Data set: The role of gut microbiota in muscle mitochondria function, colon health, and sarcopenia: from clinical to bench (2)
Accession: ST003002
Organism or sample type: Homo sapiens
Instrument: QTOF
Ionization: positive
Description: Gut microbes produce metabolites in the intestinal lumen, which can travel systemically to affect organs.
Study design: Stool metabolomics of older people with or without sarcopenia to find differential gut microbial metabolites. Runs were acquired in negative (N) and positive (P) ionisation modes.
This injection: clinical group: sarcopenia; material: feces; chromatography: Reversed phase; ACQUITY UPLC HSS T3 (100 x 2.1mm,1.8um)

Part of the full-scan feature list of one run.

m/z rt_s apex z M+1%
95.085 438 3.1e2 - -
353.230 438 2.8e2 - -
180.978 439 1.4e3 - -
475.303 439 3.5e2 - -
275.203 439 7.5e2 - -
157.974 439 4.1e2 - -
240.987 439 3.4e2 - -
390.357 440 1.0e3 - -
392.315 440 7.0e2 - -
374.305 440 4.0e2 - -
437.193 441 1.6e3 1 32
621.328 441 6.0e2 - -
531.365 441 6.0e2 - -
453.166 441 5.3e2 - -
89.060 441 3.1e2 - -
521.344 441 2.9e2 - -
596.350 441 2.4e2 - -
432.237 441 8.3e2 - -
119.085 441 7.2e2 - -
519.414 442 1.0e3 - -
541.396 442 9.6e2 1 33
142.976 442 6.4e2 - -
485.323 442 5.6e2 - -
293.210 443 1.1e3 - -
262.981 443 5.8e2 - -
465.282 443 4.3e2 - -
307.189 443 3.3e2 - -
104.993 443 6.7e2 - -
349.198 443 3.7e2 - -
107.967 443 3.3e2 - -
545.311 444 4.2e2 - -
365.193 444 2.5e2 - -
305.213 445 5.3e2 - -
327.007 445 4.2e2 - -
95.085 445 3.4e2 - -
364.269 446 4.0e2 - -
329.003 446 3.6e2 - -
535.323 447 6.2e2 - -
493.313 447 4.8e2 - -
81.070 447 3.7e2 - -
563.354 447 3.2e2 - -
533.306 447 2.9e2 - -
807.571 447 1.2e3 1 56
473.286 447 4.5e2 - -
491.297 447 4.0e2 - -
449.287 447 3.4e2 - -
447.270 447 3.0e2 - -
415.281 448 9.0e2 - -
457.328 448 7.6e2 - -
375.289 448 5.1e2 - -
472.273 448 3.3e2 - -
521.343 448 5.3e2 - -
441.297 448 4.5e2 - -
517.349 448 3.6e2 - -
545.343 448 3.5e2 - -
623.343 449 1.6e3 1 34
443.312 449 1.4e3 - -
421.331 449 6.1e2 - -
647.340 449 5.3e2 - -
547.359 449 3.9e2 - -
581.238 450 7.7e2 1 59
583.253 450 4.1e2 - -
237.185 450 2.7e2 - -
269.211 450 1.0e3 - -
291.193 450 8.0e2 - -
297.242 450 3.5e2 - -
107.967 450 3.4e2 - -
475.302 450 3.3e2 - -
337.235 450 3.0e2 - -
286.238 450 2.9e2 - -
585.269 451 8.0e2 - -
251.200 451 7.4e2 - -
587.284 451 7.4e2 - -
338.967 451 5.0e2 - -
281.247 451 6.2e2 - -
586.274 451 5.0e2 - -
240.987 451 3.8e2 - -
228.196 451 2.5e2 - -
321.241 452 3.1e2 - -
595.348 452 1.5e3 1 35
327.337 452 1.0e3 - -
619.311 452 8.5e2 - -
529.889 452 4.4e2 - -
497.345 452 4.3e2 - -
519.328 453 1.1e3 1 33
649.355 453 7.7e2 - -
517.312 453 7.3e2 - -
495.330 453 4.5e2 - -
479.336 453 3.9e2 - -
477.320 453 3.4e2 - -
375.289 453 5.2e2 - -
451.305 454 3.2e2 - -
421.317 455 9.8e2 - -
474.227 455 6.5e2 - -
789.464 455 5.0e2 - -
434.312 455 4.0e2 - -
407.301 455 4.0e2 - -
371.326 455 9.8e2 - -
768.536 455 8.8e2 - -
487.160 455 8.7e2 - -
338.968 455 4.4e2 - -
694.140 455 2.6e2 - -
465.178 456 1.4e3 - -
467.175 456 4.6e2 - -
100.076 456 3.6e2 - -
847.603 457 4.4e2 - -
499.247 458 4.1e2 - -
605.396 459 1.5e3 2 73
337.252 459 8.4e2 - -
837.478 459 3.3e2 - -
327.337 460 2.7e2 - -
882.501 461 1.4e3 1 48
861.499 461 7.3e2 - -
904.490 461 6.6e2 - -
514.216 461 5.7e2 - -
498.243 461 1.2e3 - -
545.312 462 8.6e2 - -
473.265 463 7.7e2 - -
295.117 463 5.9e2 - -
460.269 464 1.3e3 1 26
91.055 464 9.8e2 - -
846.439 464 6.8e2 1 57
107.086 464 5.5e2 - -
397.202 464 5.2e2 - -
446.253 464 6.2e2 - -
925.541 465 8.9e2 1 59
338.968 465 4.4e2 - -
547.327 466 1.3e3 1 42
825.452 466 5.6e2 - -
593.332 466 3.7e2 - -
526.430 466 3.0e2 - -
499.339 467 9.3e2 - -
637.370 467 6.4e2 - -
423.325 467 4.6e2 - -
466.352 467 1.1e3 - -
479.335 467 3.2e2 - -
417.312 467 3.1e2 - -
884.487 468 1.4e3 1 50
859.567 468 1.1e3 1 49
496.228 468 6.6e2 - -
457.302 468 4.4e2 - -
899.598 468 4.2e2 - -
471.308 468 2.3e2 - -
519.328 468 7.6e2 - -
477.319 469 2.8e2 - -
517.313 470 3.6e2 - -
302.306 471 1.3e3 - -
337.235 471 9.3e2 - -
419.330 471 4.3e2 - -
437.340 471 1.1e3 1 33
621.327 471 7.4e2 - -
89.060 472 3.1e2 - -
333.203 472 6.6e2 - -
311.221 472 5.3e2 - -
458.332 472 4.9e2 - -
346.258 472 4.4e2 - -
502.194 472 3.0e2 - -
349.198 472 3.0e2 - -
515.334 472 2.9e2 - -
291.194 473 8.6e2 - -
269.211 473 8.1e2 - -
293.211 473 6.2e2 - -
355.262 473 4.1e2 - -
475.302 473 4.1e2 - -
205.143 473 7.8e2 - -
351.214 473 6.8e2 - -
328.248 473 5.1e2 - -
309.204 474 5.5e2 - -
453.335 474 5.2e2 - -
545.342 474 3.0e2 - -
457.329 474 1.5e3 - -
304.299 474 6.4e2 - -
399.325 474 3.5e2 - -
240.988 474 3.4e2 - -
82.997 474 3.3e2 - -
423.322 474 3.2e2 - -
142.976 475 6.4e2 - -
417.334 475 6.0e2 - -
517.385 475 5.6e2 - -
445.303 475 3.4e2 - -
101.950 475 1.3e3 - -
338.967 475 4.9e2 - -
209.154 476 1.5e3 - -
256.964 476 1.3e3 - -
411.272 476 6.2e2 - -
435.325 476 7.7e2 - -
509.323 476 6.2e2 - -
487.341 476 6.0e2 - -
451.319 476 6.0e2 - -
251.200 477 6.5e2 - -
547.327 477 6.0e2 - -
469.328 477 3.3e2 - -
157.018 477 8.1e2 - -
453.167 477 6.5e2 - -
925.539 477 5.7e2 - -
119.085 478 8.8e2 - -
163.133 478 4.8e2 - -
599.409 478 4.7e2 - -
549.341 478 3.6e2 - -
180.978 478 1.5e3 - -
